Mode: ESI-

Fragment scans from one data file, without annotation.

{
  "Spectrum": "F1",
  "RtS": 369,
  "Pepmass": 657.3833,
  "mz": [429.2646, 430.2679, 431.2698, 630.3639, 657.3833],
  "y": [991, 260, 55, 181, 1000]
}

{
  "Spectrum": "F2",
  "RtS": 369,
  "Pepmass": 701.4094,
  "mz": [202.0788, 638.4142],
  "y": [486, 1000]
}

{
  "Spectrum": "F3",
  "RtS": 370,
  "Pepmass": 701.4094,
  "mz": [608.4036, 638.4136, 701.4095],
  "y": [73, 392, 1000]
}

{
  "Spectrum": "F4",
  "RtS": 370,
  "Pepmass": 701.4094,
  "mz": [202.0788, 638.4136],
  "y": [1000, 885]
}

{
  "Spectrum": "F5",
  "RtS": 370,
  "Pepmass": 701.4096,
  "mz": [638.4139, 701.4092],
  "y": [239, 1000]
}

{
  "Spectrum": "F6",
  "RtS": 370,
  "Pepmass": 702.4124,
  "mz": [639.4169, 702.4124],
  "y": [366, 1000]
}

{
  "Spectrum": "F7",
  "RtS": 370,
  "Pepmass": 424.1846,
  "mz": [423.1812, 424.1846],
  "y": [1000, 282]
}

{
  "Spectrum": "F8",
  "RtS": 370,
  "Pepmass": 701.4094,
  "mz": [77.9352, 202.0788, 608.4033, 638.4138, 701.4093],
  "y": [50, 81, 66, 361, 1000]
}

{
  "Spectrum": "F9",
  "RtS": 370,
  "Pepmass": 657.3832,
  "mz": [594.3869, 621.4055, 657.3825],
  "y": [121, 127, 1000]
}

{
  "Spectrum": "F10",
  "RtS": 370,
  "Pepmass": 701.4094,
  "mz": [701.4092],
  "y": [1000]
}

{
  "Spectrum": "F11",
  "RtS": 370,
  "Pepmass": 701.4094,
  "mz": [202.0788, 608.4031, 638.4140, 701.4097],
  "y": [89, 85, 378, 1000]
}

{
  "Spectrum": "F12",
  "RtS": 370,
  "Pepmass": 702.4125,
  "mz": [179.0561, 181.0717, 202.0788, 423.1812, 424.1846, 564.3309, 565.3343, 581.3210, 595.2892, 671.3989],
  "y": [102, 297, 283, 554, 145, 1000, 299, 77, 186, 156]
}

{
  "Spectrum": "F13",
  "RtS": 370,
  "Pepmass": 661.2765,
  "mz": [661.2764],
  "y": [1000]
}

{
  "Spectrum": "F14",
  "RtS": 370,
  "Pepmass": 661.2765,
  "mz": [78.9591, 152.9959, 171.0064, 433.2359, 661.2764],
  "y": [192, 257, 258, 134, 1000]
}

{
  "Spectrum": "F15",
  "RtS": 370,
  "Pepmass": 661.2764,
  "mz": [78.9592, 152.9960, 171.0066, 433.2364, 661.2769],
  "y": [191, 266, 255, 134, 1000]
}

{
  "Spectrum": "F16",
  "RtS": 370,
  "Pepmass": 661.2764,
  "mz": [78.9591, 152.9960, 171.0065, 433.2362, 661.2740],
  "y": [242, 350, 326, 156, 1000]
}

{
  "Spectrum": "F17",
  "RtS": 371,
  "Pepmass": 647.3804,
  "mz": [644.3800, 645.3831, 647.3807],
  "y": [1000, 392, 125]
}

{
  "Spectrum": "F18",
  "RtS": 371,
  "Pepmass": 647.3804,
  "mz": [88.0404, 609.4058, 611.4119, 647.3798],
  "y": [199, 1000, 120, 129]
}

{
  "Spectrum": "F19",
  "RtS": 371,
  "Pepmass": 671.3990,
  "mz": [88.0406, 152.9975, 202.0788, 203.0831, 228.1725, 255.2330, 327.2084, 483.3541, 608.4047, 671.4018],
  "y": [77, 33, 1000, 121, 34, 54, 35, 50, 604, 101]
}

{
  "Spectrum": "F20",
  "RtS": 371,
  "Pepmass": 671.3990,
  "mz": [202.0788, 203.0829, 255.2338, 327.2052, 483.3570, 608.4037, 671.3894],
  "y": [1000, 110, 131, 159, 102, 739, 112]
}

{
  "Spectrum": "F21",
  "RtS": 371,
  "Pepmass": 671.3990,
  "mz": [255.2330, 635.4224],
  "y": [607, 1000]
}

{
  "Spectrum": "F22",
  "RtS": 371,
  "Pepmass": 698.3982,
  "mz": [88.9880, 608.4027],
  "y": [1000, 141]
}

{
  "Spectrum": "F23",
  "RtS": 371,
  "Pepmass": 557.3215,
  "mz": [61.9885, 202.0788, 557.3196],
  "y": [1000, 100, 469]
}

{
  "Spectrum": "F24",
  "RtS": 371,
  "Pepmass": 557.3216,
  "mz": [61.9884, 202.0788, 557.3205],
  "y": [1000, 98, 625]
}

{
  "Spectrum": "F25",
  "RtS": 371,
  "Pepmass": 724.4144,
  "mz": [504.3096, 540.3309, 541.3342, 608.4022, 644.3799, 654.4088, 655.4119, 671.3990, 672.4020, 673.4045],
  "y": [101, 439, 124, 55, 99, 330, 125, 1000, 366, 88]
}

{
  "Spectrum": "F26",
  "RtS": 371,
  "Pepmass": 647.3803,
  "mz": [88.0405, 228.1719, 609.4067, 611.4115, 647.3812],
  "y": [165, 91, 1000, 115, 125]
}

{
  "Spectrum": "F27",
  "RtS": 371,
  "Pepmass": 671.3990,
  "mz": [88.0407, 115.0877, 202.0788, 203.0820, 228.1725, 327.2047, 334.2473, 483.3563, 608.4046, 671.3965],
  "y": [73, 39, 1000, 166, 73, 71, 38, 46, 714, 113]
}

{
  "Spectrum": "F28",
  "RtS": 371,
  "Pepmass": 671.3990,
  "mz": [202.0788, 203.0821, 341.2179, 608.4036],
  "y": [1000, 169, 171, 672]
}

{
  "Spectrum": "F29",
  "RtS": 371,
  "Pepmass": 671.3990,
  "mz": [202.0788, 255.2329],
  "y": [1000, 511]
}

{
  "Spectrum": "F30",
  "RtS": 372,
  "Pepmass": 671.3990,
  "mz": [152.9958, 202.0788, 255.2324, 279.2321, 327.2030, 391.2243, 483.3562, 608.4028, 609.4062, 671.3968],
  "y": [8, 31, 23, 7, 13, 12, 10, 150, 13, 1000]
}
